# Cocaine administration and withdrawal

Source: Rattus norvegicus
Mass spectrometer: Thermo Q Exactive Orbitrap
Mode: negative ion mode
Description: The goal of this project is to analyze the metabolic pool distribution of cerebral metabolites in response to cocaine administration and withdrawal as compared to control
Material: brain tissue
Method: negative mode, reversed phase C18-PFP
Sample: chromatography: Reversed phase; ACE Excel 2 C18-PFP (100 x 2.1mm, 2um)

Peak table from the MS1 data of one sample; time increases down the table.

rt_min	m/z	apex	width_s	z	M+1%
5.11	315.3	3.5e4	2	-	-
5.11	420.9	1.3e4	3	-	-
5.11	430.3	1.2e4	4	-	-
5.11	257.2	1.1e4	4	-	-
5.11	952.3	9.6e3	5	-	-
5.11	739.0	7.3e3	6	-	-
5.11	867.5	6.2e3	5	-	-
5.11	426.4	6.1e3	6	-	-
5.11	377.1	5.2e3	3	-	-
5.11	609.4	5.1e3	7	-	-
5.11	900.4	5.0e3	6	-	-
5.12	301.0	2.6e4	2	1	25
5.12	336.7	1.6e4	2	-	-
5.12	432.2	1.2e4	2	-	-
5.12	464.3	7.6e3	3	-	-
5.12	487.3	7.6e3	6	-	-
5.12	631.2	5.2e3	2	-	-
5.12	329.3	2.2e4	2	-	-
5.12	294.3	1.4e4	5	-	-
5.12	611.3	1.0e4	6	1	46
5.12	703.2	9.0e3	3	-	-
5.12	809.1	8.5e3	2	-	-
5.12	800.7	7.9e3	2	-	-
5.12	680.5	7.8e3	2	-	-
5.13	679.2	2.5e4	3	1	44
5.13	233.2	1.7e4	2	-	-
5.13	288.1	1.6e4	2	-	-
5.13	367.3	8.8e3	5	-	-
5.13	363.3	6.6e3	5	-	-
5.13	361.4	6.5e3	5	-	-
5.13	362.3	6.4e3	2	-	-
5.13	254.5	6.2e3	3	-	-
5.13	997.0	5.9e3	2	-	-
5.13	778.3	5.7e3	6	-	-
5.13	673.1	5.4e3	2	-	-
5.14	498.3	2.6e4	2	1	35
5.14	290.2	2.6e4	1	-	-
5.14	975.4	1.9e4	6	-	-
5.14	740.5	1.8e4	2	-	-
5.14	741.4	1.5e4	1	-	-
5.14	229.2	1.5e4	2	-	-
5.14	337.3	1.5e4	3	-	-
5.14	784.8	1.4e4	3	1	45
5.14	539.3	6.8e3	4	-	-
5.14	768.6	5.6e3	5	-	-
5.14	887.2	5.5e3	5	-	-
5.14	324.4	5.5e3	8	-	-
5.15	448.4	3.5e4	2	1	45
5.15	951.4	2.4e4	2	-	-
5.15	861.2	1.1e4	2	-	-
5.15	701.4	8.6e3	5	1	66
5.15	563.2	8.3e3	4	1	49
5.15	477.2	7.5e3	2	-	-
5.15	357.4	6.4e3	3	-	-
5.15	586.4	5.3e3	6	-	-
5.15	671.3	5.2e3	11	-	-
5.15	380.2	5.0e3	4	-	-
5.15	457.4	3.5e4	2	1	32
5.15	319.3	3.2e4	7	1	36
5.15	402.2	2.6e4	3	-	-
5.15	305.2	2.1e4	2	-	-
5.15	235.2	1.3e4	5	-	-
5.15	357.1	8.7e3	8	-	-
5.15	968.5	8.1e3	4	-	-
5.15	515.4	7.5e3	2	-	-
5.15	540.5	7.2e3	3	-	-
5.15	236.2	6.9e3	2	-	-
5.15	722.8	6.8e3	5	-	-
5.15	280.7	6.0e3	4	-	-
5.16	475.1	2.3e4	2	1	30
5.16	341.3	1.2e4	2	-	-
5.16	495.6	1.1e4	4	-	-
5.16	955.8	9.5e3	3	-	-
5.16	482.1	9.0e3	2	-	-
5.16	770.2	6.8e3	4	-	-
5.16	111.0	6.8e3	3	-	-
5.16	470.3	6.0e3	4	-	-
5.16	863.7	6.0e3	2	-	-
5.16	123.0	5.1e3	12	-	-
5.17	203.1	2.1e4	1	-	-
5.17	381.3	1.8e4	3	-	-
5.17	471.4	1.5e4	2	-	-
5.17	704.8	1.2e4	4	1	60
5.17	555.2	1.2e4	2	-	-
5.17	506.4	9.9e3	1	1	30
5.17	496.7	9.3e3	3	-	-
5.17	910.5	9.2e3	4	-	-
5.17	189.1	8.2e3	4	-	-
5.17	792.0	8.1e3	2	-	-
5.17	354.4	8.0e3	1	-	-
5.17	522.5	7.6e3	4	-	-
5.17	551.7	6.5e3	1	-	-
5.17	592.1	6.4e3	1	-	-
5.17	412.9	6.4e3	4	-	-
5.17	834.2	6.2e3	2	-	-
5.17	718.6	5.5e3	5	-	-
5.17	421.4	5.3e3	8	-	-
5.17	405.3	5.3e3	4	-	-
5.17	508.2	5.3e3	3	-	-
5.17	816.7	5.2e3	4	-	-
